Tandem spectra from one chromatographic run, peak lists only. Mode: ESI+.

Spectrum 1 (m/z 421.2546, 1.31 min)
[355.178,100]
[335.970,68]
[351.191,65]
[142.888,61]
[327.227,56]
[169.091,55]
[170.963,55]
[337.167,54]
[306.344,52]
[333.158,52]
[337.207,50]
[118.152,49]
[230.144,48]
[99.061,46]

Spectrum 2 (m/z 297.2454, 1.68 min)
[120.084,100]
[112.088,63]
[159.092,54]
[165.040,53]
[152.072,53]
[214.011,50]
[76.895,49]
[259.969,47]
[124.076,38]
[158.053,38]
[185.097,38]
[231.867,37]
[132.993,33]
[177.156,33]

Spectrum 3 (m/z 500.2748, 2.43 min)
[369.178,100]
[240.127,61]
[387.184,54]
[462.730,46]
[129.107,38]
[110.073,37]
[137.086,37]
[159.082,37]
[317.195,36]
[344.152,36]
[354.164,36]
[399.236,36]
[426.651,36]
[325.156,34]

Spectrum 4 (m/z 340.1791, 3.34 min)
[338.146,100]
[296.140,66]
[235.122,62]
[120.080,45]
[297.148,40]
[195.089,38]
[340.176,37]
[97.049,33]
[283.076,31]
[215.048,30]
[172.051,29]
[209.106,28]
[229.156,26]
[327.163,26]

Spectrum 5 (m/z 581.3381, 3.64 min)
[581.332,100]
[199.179,55]
[540.292,46]
[448.989,43]
[513.290,43]
[543.962,43]
[419.187,41]
[452.841,41]
[500.732,41]
[538.312,41]
[427.880,41]
[145.101,40]
[198.123,40]
[379.165,40]

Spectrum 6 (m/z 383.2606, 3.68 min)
[304.212,100]
[322.156,50]
[300.176,48]
[304.701,47]
[319.658,47]
[158.116,46]
[361.142,43]
[313.200,39]
[204.096,39]
[305.732,39]
[120.079,38]
[195.105,37]
[164.121,37]
[178.115,37]

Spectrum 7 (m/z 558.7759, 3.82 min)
[229.147,100]
[132.095,56]
[407.206,52]
[465.430,48]
[347.214,46]
[479.488,44]
[473.782,43]
[137.886,43]
[438.730,42]
[501.284,41]
[102.121,41]
[291.188,40]
[508.618,40]
[224.912,38]

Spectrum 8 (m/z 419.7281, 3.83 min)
[120.082,100]
[170.055,98]
[357.219,76]
[307.671,67]
[209.974,66]
[345.090,66]
[411.718,64]
[361.723,61]
[132.102,59]
[107.927,58]
[130.062,58]
[254.165,56]
[350.878,56]
[411.202,56]

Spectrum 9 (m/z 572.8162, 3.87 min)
[129.095,100]
[120.077,82]
[171.117,59]
[286.193,59]
[391.280,57]
[424.234,57]
[133.087,56]
[59.079,55]
[60.935,55]
[459.228,53]
[436.730,52]
[372.151,50]
[443.062,49]
[302.122,48]

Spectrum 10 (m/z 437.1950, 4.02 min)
[437.190,100]
[108.884,52]
[250.214,49]
[395.291,49]
[229.076,47]
[434.247,46]
[385.978,45]
[337.206,44]
[224.092,43]
[332.867,43]
[119.964,41]
[127.087,41]
[179.954,41]
[112.090,40]

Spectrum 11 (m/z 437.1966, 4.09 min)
[125.038,100]
[107.086,93]
[339.233,92]
[159.067,88]
[331.917,88]
[134.087,85]
[143.124,85]
[229.119,83]
[405.695,83]
[120.083,82]
[227.181,74]
[301.169,74]
[304.110,74]
[161.881,71]

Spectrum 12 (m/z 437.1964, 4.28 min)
[435.529,100]
[265.939,86]
[214.019,85]
[269.095,80]
[209.012,78]
[215.097,75]
[376.067,75]
[132.008,73]
[129.109,72]
[226.944,72]
[355.254,70]
[399.275,70]
[141.901,69]
[256.753,68]

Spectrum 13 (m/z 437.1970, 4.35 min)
[437.190,100]
[310.143,16]
[301.083,16]
[273.172,15]
[259.098,14]
[331.208,14]
[152.055,13]
[315.897,13]
[417.275,13]
[301.929,13]
[321.225,13]
[233.062,13]
[107.966,12]
[303.130,12]

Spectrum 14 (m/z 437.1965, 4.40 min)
[303.112,100]
[156.077,77]
[304.197,77]
[188.091,74]
[229.089,73]
[214.998,72]
[115.038,70]
[235.088,69]
[262.941,69]
[340.895,69]
[132.100,68]
[304.027,67]
[254.147,65]
[305.130,63]

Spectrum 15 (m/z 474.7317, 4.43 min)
[474.730,100]
[346.656,53]
[418.687,49]
[115.034,48]
[252.125,39]
[281.135,37]
[334.652,37]
[426.064,34]
[345.674,34]
[419.185,33]
[347.156,33]
[262.738,32]
[172.050,31]
[393.175,30]

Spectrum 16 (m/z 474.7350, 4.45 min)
[418.182,100]
[474.732,60]
[413.056,39]
[444.248,35]
[229.158,33]
[366.159,33]
[418.683,32]
[419.197,32]
[345.671,30]
[266.809,30]
[347.162,30]
[440.278,30]
[344.898,29]
[417.717,28]

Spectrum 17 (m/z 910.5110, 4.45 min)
[229.152,100]
[169.132,86]
[458.236,65]
[682.354,65]
[486.226,64]
[683.349,59]
[654.373,55]
[684.349,49]
[426.279,43]
[468.795,43]
[387.211,42]
[381.168,37]
[486.271,37]
[325.197,36]

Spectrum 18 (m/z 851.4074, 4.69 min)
[437.186,100]
[438.195,62]
[424.898,32]
[447.178,30]
[308.185,28]
[651.353,27]
[205.092,27]
[587.075,26]
[246.104,25]
[247.119,25]
[428.827,25]
[156.990,24]
[418.144,24]
[702.992,24]

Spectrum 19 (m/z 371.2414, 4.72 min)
[371.240,100]
[341.237,76]
[329.198,60]
[219.095,56]
[309.118,50]
[109.025,48]
[157.117,48]
[167.167,47]
[166.954,46]
[305.137,46]
[150.971,45]
[266.141,45]
[324.323,45]
[133.085,44]

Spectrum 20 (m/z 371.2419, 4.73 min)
[329.188,100]
[308.185,54]
[300.217,52]
[193.002,51]
[283.873,50]
[144.041,48]
[311.202,48]
[93.074,47]
[323.006,46]
[314.886,44]
[342.987,41]
[99.010,40]
[185.010,40]
[154.926,39]

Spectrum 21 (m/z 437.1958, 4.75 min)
[437.191,100]
[303.118,13]
[304.119,9]
[269.186,8]
[339.220,7]
[364.001,7]
[287.190,7]
[211.939,7]
[349.040,7]
[283.903,6]
[247.992,6]
[380.780,6]
[358.252,6]
[163.015,6]

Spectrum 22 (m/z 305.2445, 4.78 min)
[202.010,100]
[268.081,55]
[102.033,53]
[131.009,50]
[113.084,49]
[124.026,49]
[241.069,48]
[151.029,47]
[217.130,47]
[260.101,43]
[107.964,40]
[257.261,40]
[166.156,38]
[172.872,37]

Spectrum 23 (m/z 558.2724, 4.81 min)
[437.190,100]
[438.192,39]
[430.129,21]
[439.204,19]
[298.080,17]
[322.195,16]
[375.998,16]
[110.071,16]
[411.323,16]
[129.102,16]
[217.077,16]
[428.242,16]
[545.744,16]
[187.113,15]

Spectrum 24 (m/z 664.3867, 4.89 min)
[437.187,100]
[283.009,42]
[590.273,32]
[287.132,30]
[302.063,28]
[572.215,28]
[655.302,27]
[263.103,26]
[496.171,26]
[415.229,25]
[436.351,25]
[551.240,24]
[521.132,24]
[438.656,23]

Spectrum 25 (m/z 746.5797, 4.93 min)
[184.073,100]
[605.557,58]
[606.551,33]
[437.185,27]
[280.072,23]
[324.950,20]
[185.075,19]
[328.217,19]
[572.806,19]
[173.100,18]
[247.153,18]
[292.959,17]
[431.223,17]
[522.764,17]

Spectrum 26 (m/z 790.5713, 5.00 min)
[184.070,100]
[606.552,40]
[605.548,39]
[607.559,18]
[788.613,18]
[526.311,18]
[603.523,16]
[186.073,12]
[555.966,10]
[182.833,10]
[70.904,9]
[504.928,9]
[662.711,9]
[102.067,9]

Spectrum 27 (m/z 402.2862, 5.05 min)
[286.201,100]
[230.132,55]
[226.196,25]
[331.218,23]
[138.023,21]
[244.254,21]
[174.075,20]
[231.140,20]
[283.260,20]
[236.992,19]
[95.916,19]
[335.157,18]
[183.116,17]
[172.132,16]

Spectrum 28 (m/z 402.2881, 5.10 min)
[286.198,100]
[230.136,34]
[342.265,27]
[179.983,19]
[256.262,18]
[289.165,18]
[206.967,16]
[297.878,16]
[248.189,15]
[281.115,15]
[381.148,15]
[345.202,15]
[183.164,14]
[105.092,14]

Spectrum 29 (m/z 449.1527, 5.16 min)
[337.022,100]
[341.232,45]
[331.216,32]
[387.672,29]
[383.790,29]
[175.010,28]
[161.057,27]
[207.105,26]
[159.170,26]
[222.016,25]
[251.175,25]
[326.996,24]
[285.238,24]
[359.237,24]

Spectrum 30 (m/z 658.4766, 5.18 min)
[244.260,100]
[245.264,48]
[462.559,13]
[339.226,12]
[50.989,10]
[138.059,10]
[238.095,10]
[244.080,10]
[504.348,10]
[156.096,10]
[165.994,9]
[279.926,9]
[411.186,9]
[501.230,9]

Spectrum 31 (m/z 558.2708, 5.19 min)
[437.189,100]
[438.193,54]
[173.079,14]
[439.202,14]
[220.937,12]
[411.134,9]
[391.712,9]
[187.881,9]
[124.127,9]
[362.920,9]
[241.066,8]
[200.137,8]
[397.659,8]
[144.070,8]

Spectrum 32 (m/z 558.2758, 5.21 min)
[437.190,100]
[438.193,38]
[439.199,12]
[151.005,10]
[442.257,8]
[143.116,8]
[110.071,7]
[535.242,7]
[466.128,7]
[242.956,7]
[244.135,7]
[255.890,7]
[309.096,7]
[303.125,7]

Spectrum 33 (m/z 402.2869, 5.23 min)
[286.197,100]
[230.136,87]
[287.199,44]
[174.076,26]
[208.972,16]
[161.007,16]
[231.143,16]
[376.928,16]
[373.726,15]
[185.216,15]
[313.194,14]
[174.970,13]
[288.043,13]
[53.997,13]

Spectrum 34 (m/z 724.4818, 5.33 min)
[437.191,100]
[438.193,25]
[435.114,17]
[439.194,16]
[279.228,13]
[556.164,13]
[176.072,13]
[437.130,13]
[399.216,13]
[469.132,13]
[269.131,12]
[320.943,12]
[395.327,12]
[661.750,11]

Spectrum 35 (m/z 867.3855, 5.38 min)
[453.166,100]
[454.169,48]
[455.164,29]
[437.197,13]
[605.552,10]
[361.221,9]
[404.679,9]
[309.303,8]
[533.542,8]
[293.129,8]
[287.932,7]
[187.140,7]
[282.096,7]
[438.198,7]

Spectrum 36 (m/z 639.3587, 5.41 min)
[437.187,100]
[438.196,55]
[320.893,18]
[328.084,17]
[406.048,17]
[445.695,17]
[188.025,17]
[437.247,17]
[502.233,17]
[540.959,17]
[489.803,16]
[185.934,16]
[364.046,16]
[513.834,16]

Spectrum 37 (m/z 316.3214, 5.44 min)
[316.317,100]
[118.154,25]
[152.952,25]
[121.106,24]
[129.111,23]
[104.072,23]
[183.078,23]
[314.198,23]
[253.992,22]
[168.076,21]
[284.171,21]
[291.215,21]
[269.043,21]
[82.068,20]

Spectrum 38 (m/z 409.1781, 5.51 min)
[339.212,100]
[359.232,73]
[119.086,64]
[293.718,60]
[305.331,58]
[155.034,54]
[208.159,52]
[317.138,51]
[338.841,51]
[368.244,51]
[229.116,49]
[250.938,49]
[292.999,49]
[362.272,49]

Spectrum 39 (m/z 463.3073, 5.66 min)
[325.264,100]
[292.298,98]
[260.939,94]
[371.215,93]
[266.286,91]
[222.965,88]
[352.990,88]
[177.161,85]
[366.890,82]
[170.096,79]
[183.808,79]
[228.980,79]
[265.103,79]
[328.934,79]

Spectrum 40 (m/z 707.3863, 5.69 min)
[184.069,100]
[437.190,71]
[438.195,61]
[352.138,21]
[435.206,19]
[351.657,18]
[419.797,18]
[705.409,17]
[125.000,17]
[434.223,16]
[437.071,15]
[437.236,15]
[565.565,15]
[115.034,15]

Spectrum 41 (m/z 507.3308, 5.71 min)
[507.327,100]
[104.108,44]
[273.231,27]
[155.015,26]
[304.845,25]
[462.294,24]
[339.222,23]
[437.164,23]
[321.221,23]
[370.427,23]
[95.086,22]
[195.002,22]
[337.254,22]
[487.785,21]

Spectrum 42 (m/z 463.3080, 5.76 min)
[463.303,100]
[131.003,26]
[315.359,25]
[325.276,21]
[418.197,21]
[271.931,20]
[297.936,20]
[328.945,20]
[337.157,20]
[299.253,19]
[145.017,19]
[149.131,19]
[398.985,19]
[311.307,18]

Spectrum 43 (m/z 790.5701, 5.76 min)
[437.188,100]
[605.541,94]
[184.071,82]
[606.552,61]
[374.299,45]
[607.573,43]
[185.074,43]
[588.401,37]
[788.611,37]
[438.193,36]
[605.080,33]
[357.943,31]
[91.012,31]
[341.155,31]

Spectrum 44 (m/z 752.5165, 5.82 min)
[437.190,100]
[438.193,29]
[337.102,18]
[338.301,9]
[338.105,5]
[439.196,4]

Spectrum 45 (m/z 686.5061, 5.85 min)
[272.289,100]
[437.182,48]
[683.431,46]
[386.116,32]
[436.414,31]
[455.159,31]
[438.196,31]
[348.071,29]
[176.067,28]
[339.094,27]
[437.137,27]
[158.965,26]
[502.309,26]
[269.127,26]

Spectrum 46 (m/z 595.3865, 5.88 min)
[595.381,100]
[437.201,51]
[310.970,39]
[301.183,38]
[333.154,38]
[487.764,36]
[593.361,36]
[416.272,35]
[382.891,34]
[272.288,32]
[184.084,32]
[339.292,32]
[401.720,32]
[451.209,32]

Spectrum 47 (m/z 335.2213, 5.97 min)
[224.124,100]
[195.086,56]
[127.013,49]
[165.045,37]
[109.102,34]
[331.211,34]
[131.060,34]
[271.079,33]
[238.983,31]
[293.163,31]
[325.987,30]
[279.081,29]
[296.188,29]
[167.139,29]

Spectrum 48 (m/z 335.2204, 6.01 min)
[224.125,100]
[313.210,40]
[212.052,38]
[193.968,37]
[177.996,35]
[240.104,35]
[165.083,34]
[154.933,33]
[137.095,32]
[107.088,32]
[124.035,32]
[222.927,31]
[252.229,30]
[211.143,30]

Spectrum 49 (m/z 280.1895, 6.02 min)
[280.185,100]
[224.127,90]
[149.023,82]
[224.090,36]
[120.990,29]
[195.055,27]
[153.124,26]
[168.030,26]
[121.030,26]
[210.970,25]
[181.066,25]
[211.962,24]
[133.066,23]
[188.973,23]

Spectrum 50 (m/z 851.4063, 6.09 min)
[437.191,100]
[438.194,56]
[437.828,40]
[620.743,37]
[506.217,35]
[350.293,35]
[565.589,35]
[107.966,33]
[231.116,33]
[393.175,33]
[676.469,33]
[458.360,33]
[759.261,31]
[553.241,31]

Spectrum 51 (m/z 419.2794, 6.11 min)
[419.275,100]
[292.146,15]
[291.980,14]
[204.099,13]
[374.146,13]
[132.116,13]
[202.121,13]
[386.280,13]
[396.079,13]
[319.228,12]
[293.129,12]
[359.119,12]
[142.057,12]
[227.056,12]

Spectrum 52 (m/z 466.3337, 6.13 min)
[294.310,100]
[464.307,37]
[463.300,31]
[312.328,26]
[292.298,19]
[392.298,18]
[225.769,17]
[188.110,16]
[335.726,16]
[376.330,16]
[390.270,16]
[329.924,15]
[155.010,15]
[302.953,15]

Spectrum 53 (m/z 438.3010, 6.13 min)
[266.281,100]
[284.291,60]
[190.771,33]
[45.955,31]
[364.244,30]
[320.181,30]
[49.062,28]
[360.764,27]
[250.253,27]
[136.928,26]
[316.983,25]
[186.005,25]
[295.183,25]
[339.219,25]

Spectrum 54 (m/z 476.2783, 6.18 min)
[339.286,100]
[313.267,43]
[194.999,35]
[308.296,31]
[433.215,27]
[309.807,25]
[405.167,25]
[383.100,24]
[415.218,23]
[287.807,23]
[316.682,22]
[417.256,22]
[387.129,22]
[422.033,22]

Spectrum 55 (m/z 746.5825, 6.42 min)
[184.071,100]
[605.547,40]
[606.549,34]
[193.118,16]
[464.147,15]
[579.303,14]
[339.082,13]
[493.654,13]
[185.072,13]
[360.888,12]
[421.273,12]
[137.134,12]
[169.078,12]
[594.480,11]

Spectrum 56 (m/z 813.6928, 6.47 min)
[184.071,100]
[421.230,21]
[185.083,15]
[417.112,7]
[422.235,7]
[366.132,6]
[603.534,6]
[637.991,6]
[79.085,6]
[174.847,6]
[186.077,6]
[168.063,6]
[292.115,6]
[606.538,6]

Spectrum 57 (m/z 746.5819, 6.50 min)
[184.070,100]
[605.556,72]
[606.549,37]
[607.548,31]
[493.009,20]
[527.294,19]
[744.618,17]
[61.934,17]
[223.105,17]
[435.811,17]
[510.755,16]
[266.254,16]
[537.786,16]
[738.113,16]

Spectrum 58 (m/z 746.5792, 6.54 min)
[184.071,100]
[606.549,43]
[605.551,31]
[265.246,23]
[593.453,19]
[94.884,18]
[310.259,18]
[355.363,17]
[169.787,16]
[743.422,16]
[277.144,16]
[323.138,15]
[555.123,15]
[356.323,15]

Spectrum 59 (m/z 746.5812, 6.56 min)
[184.071,100]
[605.547,43]
[606.555,25]
[607.548,11]
[419.174,9]
[471.106,7]
[365.128,7]
[54.000,7]
[308.327,7]
[615.372,7]
[141.158,7]
[185.077,7]
[351.194,7]
[388.130,7]

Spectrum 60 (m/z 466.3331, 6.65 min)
[294.311,100]
[463.301,52]
[312.322,49]
[464.307,43]
[295.313,25]
[312.296,20]
[98.984,17]
[145.072,11]
[205.129,11]
[208.984,11]
[400.974,11]
[97.102,10]
[335.241,10]
[101.057,10]

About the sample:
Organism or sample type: Homo sapiens
Mass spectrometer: maXis
Clinical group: cystic fibrosis
Material: sputum
Extract: ethyl acetate then methanol
Method: LC-MS/MS positive mode, maXis qTOF
Title: Longitudinal CF Sputum Through Exacerbation UPLC-MS/MS
Accession: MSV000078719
